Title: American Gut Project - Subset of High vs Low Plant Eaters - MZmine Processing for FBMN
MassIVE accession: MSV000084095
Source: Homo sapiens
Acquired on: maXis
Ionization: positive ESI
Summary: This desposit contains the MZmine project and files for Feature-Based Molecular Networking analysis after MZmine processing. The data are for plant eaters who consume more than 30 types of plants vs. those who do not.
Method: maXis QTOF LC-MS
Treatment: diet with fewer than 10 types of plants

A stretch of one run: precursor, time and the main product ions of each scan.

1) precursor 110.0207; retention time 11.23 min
96.0101/100
87.0049/42
88.0046/19
99.0133/18
86.0050/14
90.9489/11

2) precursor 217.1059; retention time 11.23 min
217.1070/100
133.9287/22
198.0174/15
174.9506/14
86.1046/13
179.0034/11
128.9452/10
131.9709/8

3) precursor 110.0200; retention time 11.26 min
87.0046/100
86.0040/39
96.0097/37
105.0165/23
98.9532/20
77.9995/19
95.0132/14

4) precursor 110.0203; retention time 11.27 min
96.0094/100
87.0023/26
77.9982/11
95.0128/11
90.9036/8

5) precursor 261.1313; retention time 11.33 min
261.1299/100
198.8614/13
178.0180/11
184.9936/10
190.9955/10
206.9978/10
183.9892/6
236.9146/6

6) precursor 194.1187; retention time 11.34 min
194.1167/100
188.9264/31
87.0430/18
159.9716/14
169.9289/14
131.9739/12
169.9623/11
164.1119/10
108.9593/10
107.0428/9

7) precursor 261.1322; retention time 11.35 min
261.1297/100
237.9447/11
259.0759/9
135.0941/8
235.1075/8
169.9243/6

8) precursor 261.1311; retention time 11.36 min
261.1315/100
152.1056/9
199.9721/6

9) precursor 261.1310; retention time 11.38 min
261.1295/100
202.9752/17
230.9334/17
134.9968/12
239.0722/12
201.0967/12
200.9963/11
212.9512/9
229.9514/7

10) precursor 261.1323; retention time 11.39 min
261.1284/100
120.0805/18
229.9695/16
244.1673/16
213.8879/13
236.9530/13
149.0130/12
191.9842/12
202.9941/12
256.1788/11

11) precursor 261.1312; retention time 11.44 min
261.1324/100
259.1165/17
133.1088/15
199.1709/13
250.8777/12
157.1039/11
124.1096/10
184.1313/8
202.0455/8

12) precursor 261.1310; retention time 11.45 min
261.1314/100
259.1186/14
245.1376/6
241.2747/5
197.0628/5
224.1587/4
250.2077/4
166.9871/3

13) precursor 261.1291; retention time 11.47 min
261.1313/100
211.9465/11
228.8446/10
206.8666/9
199.1660/8
259.1071/8
207.2366/7
232.1013/5

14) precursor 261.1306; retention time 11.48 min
261.1299/100
191.0941/7
236.8779/7
190.1609/6

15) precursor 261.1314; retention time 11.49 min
261.1292/100
214.8809/7
236.8815/6
240.8773/5
259.1145/5

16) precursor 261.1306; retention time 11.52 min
261.1318/100
165.1659/10
159.1145/9
121.1015/9
226.9003/9

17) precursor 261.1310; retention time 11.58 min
261.1321/100
256.8896/12
155.0643/12
161.0937/7
202.2203/6
231.0905/6
249.9111/3

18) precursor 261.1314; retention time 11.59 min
261.1310/100
124.0946/21
249.9132/14
124.1157/14
164.9232/10
202.2020/7

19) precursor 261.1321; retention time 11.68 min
261.1314/100
123.1237/14
252.7383/13
128.1013/10
191.1764/10
194.2009/8
151.1532/8
200.1714/7
160.1224/7

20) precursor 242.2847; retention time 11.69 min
242.2875/100
85.1000/10
170.0270/10
109.0998/9
139.1064/7
157.1161/5

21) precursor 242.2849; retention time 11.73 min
242.2816/100
85.1069/21
81.0367/20
89.0626/14

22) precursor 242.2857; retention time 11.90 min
242.2850/100
182.1131/13
225.0475/5

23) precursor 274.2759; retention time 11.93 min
274.2732/100
88.0761/13
106.0865/11
187.0012/9
237.2303/8
121.1057/8
95.0859/7
163.1024/7
89.0783/6
168.0983/6

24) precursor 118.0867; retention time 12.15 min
118.0873/100
103.0621/13

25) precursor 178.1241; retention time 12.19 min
178.1225/100
119.0481/20
146.9658/5

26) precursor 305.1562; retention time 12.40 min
305.1563/100
303.1404/33
91.0556/15
244.8402/12
245.8962/11
286.1512/11
177.1073/11
135.0885/9
206.0998/8
97.0272/8

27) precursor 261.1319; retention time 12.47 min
261.1315/100
208.8843/14
224.8768/10
235.0623/10
228.8817/5

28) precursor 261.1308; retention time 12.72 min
261.1322/100
101.0580/12
236.8770/11
189.1222/10
161.1050/10
113.9615/9
86.0980/8
259.1219/7
170.9431/4
189.8584/4

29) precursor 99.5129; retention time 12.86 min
96.0095/100
97.0099/69
87.0052/65
88.0039/38
98.0059/7
88.0851/6
80.9767/6
90.9487/5

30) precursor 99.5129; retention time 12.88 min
87.0051/100
97.0095/76
96.0091/67
88.0027/14
77.9983/7
87.0819/7
88.0338/6
96.8757/6
74.9366/5

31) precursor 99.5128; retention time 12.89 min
96.0093/100
97.0100/87
87.0048/39
88.0049/37
86.9683/6
95.9776/6
96.1094/4

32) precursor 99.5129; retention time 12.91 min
96.0100/100
97.0110/42
87.0043/39
98.0092/16
88.0039/12
88.0222/12
79.0189/11
88.9980/10
78.0991/5
